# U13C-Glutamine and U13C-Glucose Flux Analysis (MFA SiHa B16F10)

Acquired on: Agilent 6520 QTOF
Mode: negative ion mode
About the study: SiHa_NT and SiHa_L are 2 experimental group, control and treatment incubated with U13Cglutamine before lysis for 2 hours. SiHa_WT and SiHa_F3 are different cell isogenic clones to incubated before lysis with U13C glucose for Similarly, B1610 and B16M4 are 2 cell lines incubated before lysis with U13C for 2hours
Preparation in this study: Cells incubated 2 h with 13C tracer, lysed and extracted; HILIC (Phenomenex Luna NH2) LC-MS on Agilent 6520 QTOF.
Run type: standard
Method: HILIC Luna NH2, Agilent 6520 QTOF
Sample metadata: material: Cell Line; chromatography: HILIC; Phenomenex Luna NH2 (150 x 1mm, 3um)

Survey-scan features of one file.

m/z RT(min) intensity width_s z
176.982 33.15 7.1e2 13 -
285.047 33.18 1.5e3 130 -
326.028 33.18 1.1e3 13 -
289.113 33.18 7.5e2 8 -
442.132 33.21 7.6e2 6 -
267.148 33.21 7.1e2 22 -
274.879 33.23 8.6e2 42 -
287.913 33.23 8.3e2 9 -
253.017 33.25 1.5e3 39 -
287.910 33.25 8.5e2 69 -
439.112 33.26 1.2e3 16 -
436.971 33.26 1.1e3 13 -
518.848 33.31 7.5e2 53 -
440.873 33.31 7.1e2 6 -
209.066 33.33 1.0e3 32 -
409.233 33.35 8.7e2 11 -
291.099 33.35 7.1e2 12 -
361.190 33.36 7.8e2 8 -
192.069 33.38 1.2e3 35 -
227.200 33.40 1.3e3 11 -
272.103 33.40 9.7e2 10 -
277.119 33.40 7.1e2 45 -
199.168 33.40 7.1e2 29 -
329.095 33.41 7.5e2 6 -
318.146 33.43 7.5e2 11 -
312.906 33.45 7.1e2 45 -
439.111 33.48 9.5e2 21 -
370.867 33.50 9.3e2 21 -
291.102 33.53 8.8e2 6 -
407.153 33.53 8.0e2 6 -
436.968 33.55 9.1e2 36 -
225.079 33.55 7.6e2 9 -
176.927 33.55 7.0e2 20 -
334.143 33.58 1.2e3 84 -
325.028 33.60 1.4e3 58 -
234.920 33.60 1.1e3 8 -
409.243 33.60 1.0e3 11 -
192.070 33.60 9.6e2 28 -
272.101 33.61 9.3e2 33 -
327.026 33.61 7.9e2 15 -
517.090 33.61 7.4e2 14 -
418.075 33.63 9.0e2 20 -
274.049 33.63 7.8e2 6 -
241.215 33.63 7.2e2 11 -
287.912 33.63 7.2e2 12 -
409.238 33.65 8.7e2 24 -
286.102 33.65 7.3e2 33 -
176.984 33.66 7.6e2 14 -
253.018 33.68 1.3e3 55 -
329.091 33.68 8.5e2 12 -
186.976 33.68 7.4e2 12 -
600.238 33.68 7.3e2 23 -
335.041 33.70 7.2e2 8 -
364.890 33.75 7.1e2 44 -
257.922 33.76 8.1e2 34 -
274.881 33.76 7.2e2 64 -
473.842 33.78 9.5e2 13 -
176.930 33.78 7.5e2 9 -
256.233 33.80 8.6e2 5 -
940.002 33.80 8.4e2 17 -
727.997 33.80 7.2e2 13 -
241.217 33.80 7.1e2 23 -
286.104 33.81 7.7e2 9 -
209.066 33.85 1.3e3 12 -
473.845 33.85 8.7e2 33 -
409.243 33.85 8.4e2 8 -
370.867 33.88 7.8e2 45 -
287.913 33.90 8.1e2 8 -
284.267 33.90 7.2e2 22 -
194.936 33.93 1.6e3 23 -
388.814 33.95 7.9e2 35 -
186.973 33.96 1.0e3 62 -
465.153 33.98 1.4e3 8 -
263.105 33.98 7.2e2 23 -
327.032 34.00 8.0e2 26 -
439.115 34.01 9.3e2 55 -
534.811 34.03 1.1e3 10 -
176.982 34.05 7.9e2 32 -
220.065 34.06 7.5e2 8 -
407.158 34.08 7.6e2 31 -
177.040 34.13 1.5e3 12 -
1000.924 34.13 7.3e2 18 -
290.059 34.15 7.6e2 15 -
412.825 34.18 8.6e2 29 -
393.288 34.20 7.1e2 49 -
234.923 34.21 1.2e3 14 -
155.946 34.25 1.6e3 64 -
418.074 34.26 1.0e3 42 -
171.138 34.26 8.9e2 82 -
291.101 34.28 9.9e2 25 -
439.111 34.28 7.9e2 8 -
214.911 34.30 7.3e2 10 -
334.138 34.31 8.0e2 8 -
212.078 34.35 9.6e2 46 -
329.096 34.38 8.8e2 11 -
338.896 34.40 1.2e3 28 -
407.155 34.40 7.9e2 28 -
272.099 34.45 7.5e2 10 -
212.074 34.46 1.0e3 11 -
329.091 34.46 8.7e2 17 -
